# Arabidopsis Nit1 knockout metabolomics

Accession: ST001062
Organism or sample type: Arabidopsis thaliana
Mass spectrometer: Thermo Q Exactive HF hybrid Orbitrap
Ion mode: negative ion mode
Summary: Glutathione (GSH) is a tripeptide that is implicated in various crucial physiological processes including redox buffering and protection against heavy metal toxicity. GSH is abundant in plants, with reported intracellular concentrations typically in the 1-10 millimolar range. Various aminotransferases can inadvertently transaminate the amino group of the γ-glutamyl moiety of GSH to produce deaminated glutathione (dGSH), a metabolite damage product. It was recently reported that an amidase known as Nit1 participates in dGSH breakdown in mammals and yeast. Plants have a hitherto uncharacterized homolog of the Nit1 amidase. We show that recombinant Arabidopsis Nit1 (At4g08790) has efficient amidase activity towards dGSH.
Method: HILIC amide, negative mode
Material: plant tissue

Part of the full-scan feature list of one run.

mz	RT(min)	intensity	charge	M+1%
374.059	5.89	2.0e6	1	11
242.052	5.89	4.1e5	-	-
424.051	5.89	3.8e5	1	12
339.108	5.90	2.6e6	1	17
406.031	5.90	9.2e5	1	13
656.148	5.91	5.3e5	1	29
72.992	5.91	3.8e5	-	-
147.029	5.91	2.6e5	-	-
191.019	5.92	2.3e6	1	9
149.023	5.92	1.6e6	-	-
533.167	5.92	6.3e5	1	18
187.941	5.92	3.2e5	-	-
65.906	5.92	2.2e5	-	-
136.862	5.93	2.2e5	-	-
532.103	5.94	2.7e6	1	23
231.932	5.94	1.0e6	-	-
701.135	5.94	6.2e5	1	38
440.084	5.94	2.5e5	-	-
68.006	5.94	2.4e5	-	-
91.002	5.95	2.0e6	-	-
209.041	5.95	2.6e5	-	-
119.049	5.95	2.5e5	-	-
402.068	5.95	2.4e5	-	-
239.056	5.95	2.2e5	-	-
436.971	5.95	2.2e5	-	-
337.151	5.95	3.7e5	-	-
323.041	5.95	3.4e5	-	-
371.135	5.96	6.2e5	-	-
677.137	5.96	2.4e5	-	-
438.998	5.97	3.3e6	1	28
208.037	5.97	2.7e6	-	-
84.769	5.97	2.7e6	-	-
115.002	5.97	2.6e6	-	-
71.013	5.97	2.4e6	1	4
164.047	5.97	2.4e6	1	15
121.028	5.97	2.3e6	-	-
321.062	5.97	2.0e6	1	19
75.462	5.97	2.0e6	-	-
129.018	5.97	1.3e6	-	-
193.014	5.97	1.3e6	1	7
179.071	5.97	8.3e5	-	-
85.019	5.97	7.5e5	-	-
163.039	5.97	7.2e5	-	-
75.463	5.97	6.5e5	-	-
71.011	5.97	6.0e5	-	-
169.788	5.97	5.7e5	-	-
75.573	5.97	5.4e5	-	-
331.570	5.97	5.1e5	-	-
346.831	5.97	4.7e5	-	-
348.072	5.97	4.5e5	-	-
85.020	5.97	4.0e5	-	-
355.067	5.97	3.8e5	-	-
169.793	5.97	3.5e5	-	-
68.006	5.97	3.1e5	-	-
519.100	5.97	3.0e5	-	-
513.089	5.97	2.9e5	-	-
383.063	5.97	2.8e5	-	-
227.188	5.97	2.4e5	-	-
219.047	5.97	2.2e5	-	-
147.044	5.97	2.2e5	-	-
132.021	5.97	2.2e5	-	-
679.474	5.97	2.1e5	-	-
817.147	5.98	7.4e5	-	-
259.013	5.98	6.5e5	-	-
119.266	5.98	6.3e5	-	-
212.075	5.99	3.2e6	-	-
346.824	5.99	2.2e5	-	-
339.041	6.00	5.3e5	-	-
527.011	6.01	2.3e6	1	19
241.002	6.01	1.7e6	-	-
111.763	6.01	1.7e6	-	-
98.955	6.01	9.7e5	-	-
379.943	6.01	9.4e5	-	-
111.766	6.01	8.6e5	-	-
285.001	6.01	7.6e5	-	-
545.022	6.01	7.1e5	-	-
223.119	6.01	6.1e5	-	-
196.923	6.01	5.5e5	-	-
320.959	6.01	5.4e5	-	-
176.916	6.01	4.1e5	-	-
787.136	6.01	7.9e5	1	43
895.117	6.01	6.1e5	-	-
112.014	6.01	2.5e5	-	-
95.951	6.01	2.2e5	-	-
372.043	6.03	1.1e6	-	-
100.932	6.03	1.1e6	-	-
451.054	6.03	2.2e5	-	-
115.002	6.04	1.1e6	-	-
420.047	6.04	1.1e6	-	-
72.992	6.04	4.2e5	-	-
205.044	6.04	2.3e5	-	-
339.041	6.06	3.5e5	-	-
430.081	6.06	2.6e5	-	-
369.083	6.06	6.0e5	1	19
187.941	6.06	3.1e5	-	-
96.959	6.07	8.9e5	-	-
207.030	6.07	5.8e5	-	-
439.161	6.07	5.4e5	1	26
270.977	6.07	4.7e5	-	-
469.256	6.07	3.4e5	1	15
